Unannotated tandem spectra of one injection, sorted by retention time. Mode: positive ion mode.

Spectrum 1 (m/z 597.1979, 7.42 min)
[479.960:3]
[435.144:100]
[397.245:4]
[366.260:4]
[344.786:4]
[287.055:14]
[285.039:8]
[281.086:3]
[236.035:3]
[171.864:3]
[149.096:14]
[113.079:3]
[79.988:3]

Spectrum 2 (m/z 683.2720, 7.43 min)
[683.268:21]
[670.356:8]
[630.338:7]
[597.378:36]
[535.181:14]
[533.167:29]
[434.345:7]
[389.231:10]
[373.234:12]
[341.103:24]
[334.130:12]
[334.097:10]
[317.209:8]
[285.113:45]
[283.096:8]
[280.300:8]
[149.096:100]
[82.913:8]

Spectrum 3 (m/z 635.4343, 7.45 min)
[369.225:5]
[357.225:2]
[339.215:3]
[325.199:4]
[297.166:4]
[293.173:2]
[285.167:6]
[269.172:4]
[269.136:4]
[267.156:3]
[255.157:8]
[253.141:37]
[253.116:3]
[251.126:4]
[239.125:18]
[223.130:89]
[209.115:8]
[207.099:39]
[193.120:36]
[179.104:30]
[177.089:100]
[163.073:21]
[131.107:7]
[59.050:3]

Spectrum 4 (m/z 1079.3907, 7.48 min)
[929.207:7]
[810.717:3]
[778.387:3]
[746.245:3]
[551.192:8]
[387.105:14]
[386.097:83]
[368.087:100]
[353.063:17]
[250.045:9]
[234.013:19]
[218.990:8]
[217.170:3]
[149.096:5]

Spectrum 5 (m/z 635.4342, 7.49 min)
[369.226:4]
[339.215:3]
[325.198:4]
[293.172:3]
[285.168:5]
[269.170:3]
[269.137:3]
[255.157:6]
[253.141:36]
[251.126:4]
[239.125:18]
[223.130:84]
[209.115:10]
[207.099:44]
[193.120:34]
[179.104:28]
[177.089:100]
[163.073:22]
[131.107:6]
[59.050:5]

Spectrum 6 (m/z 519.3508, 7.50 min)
[354.071:3]
[299.062:3]
[285.167:25]
[269.172:8]
[255.157:31]
[253.142:11]
[239.125:57]
[225.145:3]
[223.130:55]
[209.115:41]
[193.120:39]
[185.077:18]
[184.074:100]
[179.104:15]
[177.089:53]
[163.073:2]
[131.107:5]
[86.097:3]
[59.050:3]

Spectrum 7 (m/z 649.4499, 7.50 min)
[369.225:6]
[299.183:9]
[283.151:4]
[269.172:9]
[253.141:64]
[251.125:3]
[223.130:100]
[207.099:52]
[193.120:36]
[177.089:93]
[131.107:5]
[59.050:4]

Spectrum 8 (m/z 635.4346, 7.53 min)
[369.226:4]
[355.209:3]
[339.214:3]
[325.198:5]
[297.169:3]
[293.173:3]
[285.167:4]
[269.170:3]
[269.138:3]
[267.157:2]
[255.157:5]
[253.141:36]
[251.126:4]
[239.125:17]
[223.130:90]
[209.115:10]
[207.099:47]
[193.120:34]
[179.104:29]
[177.089:100]
[163.073:24]
[131.107:5]
[59.050:4]

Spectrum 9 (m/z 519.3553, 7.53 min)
[501.315:3]
[410.264:2]
[358.330:2]
[339.214:6]
[329.193:4]
[327.857:2]
[309.095:2]
[300.670:2]
[299.062:6]
[285.167:48]
[269.173:15]
[267.157:3]
[255.157:38]
[253.141:18]
[251.089:2]
[239.125:100]
[225.146:8]
[223.131:84]
[209.115:75]
[193.120:60]
[185.077:19]
[184.074:89]
[179.104:19]
[178.090:2]
[177.088:58]
[163.073:4]
[161.134:2]
[149.095:2]

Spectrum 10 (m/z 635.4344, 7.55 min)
[369.225:5]
[339.215:4]
[325.199:5]
[297.167:3]
[293.173:3]
[285.167:5]
[269.173:3]
[269.135:2]
[267.157:2]
[255.156:4]
[253.141:34]
[251.126:5]
[239.125:16]
[223.130:86]
[209.115:10]
[207.099:45]
[193.120:32]
[179.104:27]
[177.089:100]
[163.073:23]
[131.107:6]
[59.050:5]

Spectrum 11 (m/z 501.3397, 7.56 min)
[423.143:2]
[327.086:6]
[269.172:9]
[267.156:2]
[239.162:2]
[223.130:71]
[209.152:2]
[193.120:100]
[177.088:7]
[175.097:4]
[157.086:9]
[153.018:12]
[149.096:3]
[143.070:8]
[131.107:2]
[129.091:4]
[125.060:11]
[69.071:2]
[59.050:3]

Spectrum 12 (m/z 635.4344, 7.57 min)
[557.570:2]
[552.643:2]
[369.223:5]
[355.210:5]
[339.213:3]
[325.198:4]
[297.168:2]
[255.157:4]
[253.141:36]
[251.126:4]
[239.126:13]
[223.130:88]
[223.108:4]
[209.115:13]
[207.099:50]
[193.120:30]
[179.104:26]
[177.088:100]
[163.073:22]
[154.956:2]
[147.952:2]
[131.107:6]
[59.050:3]

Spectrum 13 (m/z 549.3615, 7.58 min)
[420.894:2]
[384.084:3]
[377.847:2]
[369.225:3]
[325.198:3]
[315.178:8]
[299.184:3]
[293.173:4]
[285.169:3]
[283.151:10]
[269.136:21]
[253.141:64]
[251.125:3]
[248.029:4]
[239.125:29]
[233.008:3]
[223.130:42]
[209.115:12]
[207.099:95]
[193.120:13]
[179.105:10]
[177.089:100]
[163.073:34]
[135.081:5]
[131.107:3]
[59.050:2]

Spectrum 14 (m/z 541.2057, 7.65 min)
[541.205:12]
[523.415:3]
[509.179:7]
[377.123:5]
[376.112:16]
[375.140:2]
[361.090:19]
[359.112:5]
[345.095:100]
[343.116:9]
[313.067:3]
[195.027:6]
[194.019:3]
[187.074:3]
[179.032:3]
[178.995:6]

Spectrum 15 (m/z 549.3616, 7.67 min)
[385.090:4]
[384.082:97]
[369.223:7]
[369.058:44]
[325.200:3]
[315.178:9]
[285.168:3]
[283.152:11]
[269.136:15]
[255.157:4]
[253.141:68]
[251.126:5]
[239.125:27]
[234.013:5]
[223.130:50]
[223.108:3]
[218.990:21]
[209.115:11]
[207.099:82]
[207.027:9]
[193.120:10]
[179.104:11]
[177.088:100]
[163.073:32]
[135.081:8]
[131.107:4]
[59.050:2]

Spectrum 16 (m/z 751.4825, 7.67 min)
[670.338:5]
[450.187:10]
[449.183:9]
[427.724:4]
[371.204:4]
[355.173:17]
[325.163:22]
[309.131:5]
[269.173:8]
[253.141:23]
[239.162:3]
[223.131:71]
[207.099:34]
[193.120:48]
[177.089:100]
[147.066:10]
[131.107:3]
[117.055:25]
[59.050:4]
[57.997:2]
[52.966:3]

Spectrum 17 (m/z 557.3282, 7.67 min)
[509.307:14]
[495.289:7]
[433.254:22]
[409.217:24]
[379.206:5]
[347.180:100]
[343.081:3]
[261.107:22]
[177.088:3]

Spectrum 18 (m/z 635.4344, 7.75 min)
[369.225:4]
[355.210:2]
[339.214:3]
[325.199:5]
[297.168:3]
[293.173:4]
[269.173:3]
[267.157:3]
[255.157:6]
[253.141:44]
[251.125:4]
[239.125:11]
[223.131:77]
[209.115:14]
[207.099:41]
[193.120:31]
[179.104:31]
[177.089:100]
[163.073:24]
[131.107:7]
[59.050:4]

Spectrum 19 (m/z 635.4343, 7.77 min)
[369.224:4]
[355.207:2]
[339.214:3]
[325.198:4]
[297.167:3]
[293.172:3]
[285.167:4]
[269.171:3]
[269.138:2]
[255.156:5]
[253.141:36]
[251.125:5]
[239.125:19]
[223.130:81]
[209.115:11]
[207.099:41]
[193.120:30]
[179.104:32]
[177.089:100]
[163.073:23]
[131.107:7]
[59.050:5]

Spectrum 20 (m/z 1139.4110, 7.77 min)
[581.200:9]
[417.115:6]
[416.108:100]
[398.097:78]
[383.074:10]
[250.045:9]
[234.014:14]
[218.990:6]

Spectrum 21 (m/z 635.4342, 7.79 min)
[339.215:3]
[325.197:4]
[297.168:2]
[293.173:3]
[285.167:10]
[269.136:5]
[255.157:6]
[253.141:28]
[251.126:4]
[239.125:35]
[223.130:85]
[209.115:8]
[207.099:36]
[193.120:31]
[179.104:36]
[177.089:100]
[163.073:20]
[131.107:7]
[59.050:4]

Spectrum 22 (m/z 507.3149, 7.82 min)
[369.225:3]
[329.193:16]
[301.162:5]
[283.152:49]
[253.141:50]
[223.130:6]
[207.099:100]
[177.089:60]
[135.044:3]

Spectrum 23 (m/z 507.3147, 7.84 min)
[507.312:4]
[369.225:2]
[357.094:3]
[343.080:7]
[342.128:3]
[329.194:15]
[301.162:6]
[283.152:53]
[253.141:41]
[223.131:8]
[207.099:100]
[189.084:12]
[188.081:16]
[177.089:55]
[149.096:11]
[135.044:6]
[109.102:2]
[95.086:3]
[83.086:3]
[81.071:3]
[67.055:2]

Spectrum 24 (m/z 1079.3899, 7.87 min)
[551.189:14]
[387.105:10]
[386.097:80]
[369.093:2]
[368.087:100]
[353.064:13]
[250.045:7]
[234.014:15]
[218.990:8]

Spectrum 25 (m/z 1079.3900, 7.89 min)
[917.470:3]
[747.545:2]
[673.853:2]
[551.189:10]
[539.771:2]
[387.105:12]
[386.098:95]
[369.095:2]
[368.087:100]
[353.064:12]
[250.045:8]
[234.014:14]
[218.991:7]
[149.096:3]

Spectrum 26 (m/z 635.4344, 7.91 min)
[554.998:2]
[550.548:2]
[498.932:4]
[369.226:4]
[355.210:4]
[339.216:2]
[334.132:3]
[325.200:4]
[297.166:3]
[293.171:3]
[285.168:3]
[269.172:4]
[255.156:6]
[253.141:43]
[251.125:4]
[239.126:20]
[223.130:91]
[209.114:8]
[207.099:47]
[193.120:30]
[179.104:31]
[177.089:100]
[163.073:24]
[131.107:7]
[59.050:5]

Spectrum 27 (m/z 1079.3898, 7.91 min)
[551.189:16]
[387.105:12]
[386.097:97]
[369.095:3]
[368.087:100]
[353.063:14]
[250.045:9]
[235.021:2]
[234.014:15]
[218.990:8]

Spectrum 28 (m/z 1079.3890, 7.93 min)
[551.189:18]
[387.105:13]
[386.097:100]
[385.087:4]
[384.082:4]
[369.094:3]
[368.087:100]
[353.064:17]
[250.045:9]
[234.014:14]
[218.991:7]

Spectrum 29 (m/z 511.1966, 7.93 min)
[375.108:3]
[347.112:71]
[346.100:19]
[345.095:11]
[328.085:4]
[327.082:3]
[313.063:2]
[312.059:2]
[230.042:4]
[213.040:100]
[212.032:3]
[211.025:3]
[165.091:70]
[161.060:2]
[137.096:8]

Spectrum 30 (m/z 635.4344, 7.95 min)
[369.224:4]
[355.210:2]
[339.215:3]
[325.199:4]
[297.167:3]
[285.167:4]
[269.172:5]
[269.137:2]
[255.157:7]
[253.141:46]
[251.125:4]
[239.125:14]
[223.130:86]
[209.115:11]
[207.099:46]
[193.120:32]
[179.104:33]
[177.089:100]
[163.073:23]
[131.107:8]
[59.050:5]

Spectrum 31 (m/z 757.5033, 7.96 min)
[757.505:100]
[639.405:7]
[185.077:12]
[184.074:82]
[86.097:2]

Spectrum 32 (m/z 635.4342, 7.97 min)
[369.224:5]
[357.225:2]
[355.210:2]
[339.215:3]
[325.199:4]
[297.168:3]
[293.172:3]
[285.167:4]
[269.171:4]
[269.138:3]
[267.156:3]
[255.157:7]
[253.141:44]
[251.125:4]
[239.125:18]
[223.130:88]
[209.115:11]
[207.099:48]
[193.120:33]
[179.104:31]
[177.089:100]
[163.073:24]
[131.107:6]
[59.050:4]

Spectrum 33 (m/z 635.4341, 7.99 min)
[369.225:4]
[357.225:2]
[339.215:3]
[325.199:5]
[297.167:3]
[293.171:3]
[285.168:4]
[269.172:4]
[269.137:3]
[267.156:2]
[255.157:5]
[253.141:36]
[251.125:4]
[239.125:18]
[223.130:89]
[209.115:10]
[207.099:45]
[193.120:35]
[179.104:31]
[177.089:100]
[163.073:23]
[131.107:6]
[59.050:3]

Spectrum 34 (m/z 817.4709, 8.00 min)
[721.392:4]
[689.367:5]
[677.368:5]
[667.347:3]
[645.340:7]
[637.596:11]
[637.339:7]
[635.322:10]
[607.325:3]
[605.311:5]
[603.292:3]
[591.294:17]
[575.296:4]
[561.282:9]
[559.266:20]
[543.274:3]
[499.246:3]
[397.201:14]
[329.194:23]
[301.162:4]
[283.152:45]
[280.264:4]
[253.141:41]
[235.133:19]
[223.130:9]
[207.099:100]
[205.123:9]
[203.106:3]
[193.120:3]
[191.107:70]
[187.113:3]
[177.089:70]
[173.096:12]
[135.081:4]
[71.050:5]
[60.045:5]

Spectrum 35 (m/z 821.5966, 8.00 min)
[339.214:3]
[309.203:5]
[267.157:4]
[253.141:3]
[239.162:18]
[223.131:65]
[209.151:11]
[207.099:6]
[193.120:100]
[177.089:63]
[131.107:6]
[59.050:5]

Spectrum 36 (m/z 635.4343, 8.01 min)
[635.440:2]
[369.225:4]
[339.215:4]
[325.198:5]
[297.168:2]
[293.172:2]
[285.168:4]
[269.172:2]
[269.136:3]
[255.157:5]
[253.141:31]
[251.126:4]
[239.125:18]
[223.130:83]
[209.115:11]
[207.099:42]
[193.120:33]
[179.104:28]
[177.089:100]
[163.073:23]
[131.107:6]
[59.050:4]

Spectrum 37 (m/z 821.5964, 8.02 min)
[339.214:3]
[309.203:6]
[267.157:5]
[253.141:3]
[239.161:18]
[223.130:64]
[209.151:11]
[207.099:6]
[193.120:100]
[177.088:62]
[131.107:7]
[59.050:4]

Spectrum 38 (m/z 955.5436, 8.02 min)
[955.537:8]
[747.542:2]
[677.246:56]
[659.238:3]
[645.220:97]
[627.209:100]
[617.226:20]
[613.200:3]
[609.198:9]
[601.231:2]
[599.212:3]
[596.214:4]
[595.184:8]
[583.216:3]
[573.202:7]
[572.191:65]
[567.190:8]
[555.189:92]
[551.196:7]
[525.180:3]
[523.165:5]
[513.176:11]

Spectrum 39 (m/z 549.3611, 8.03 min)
[385.089:6]
[384.082:100]
[369.058:33]
[315.178:3]
[283.152:5]
[269.136:4]
[253.141:20]
[239.125:8]
[234.014:3]
[223.130:14]
[218.990:10]
[209.115:4]
[207.099:23]
[207.027:5]
[193.120:2]
[179.104:3]
[177.088:21]
[163.073:8]

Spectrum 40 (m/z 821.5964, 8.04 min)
[309.203:5]
[267.157:4]
[253.141:3]
[239.162:20]
[223.130:63]
[209.151:13]
[207.099:6]
[193.120:100]
[179.104:2]
[177.088:61]
[131.107:7]
[59.050:4]

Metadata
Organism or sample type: Mentha x piperita
Instrument: Orbitrap Fusion
Setting: botanical garden, adult live plants
Material: flower
Study: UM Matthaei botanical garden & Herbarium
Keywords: Plant peptides
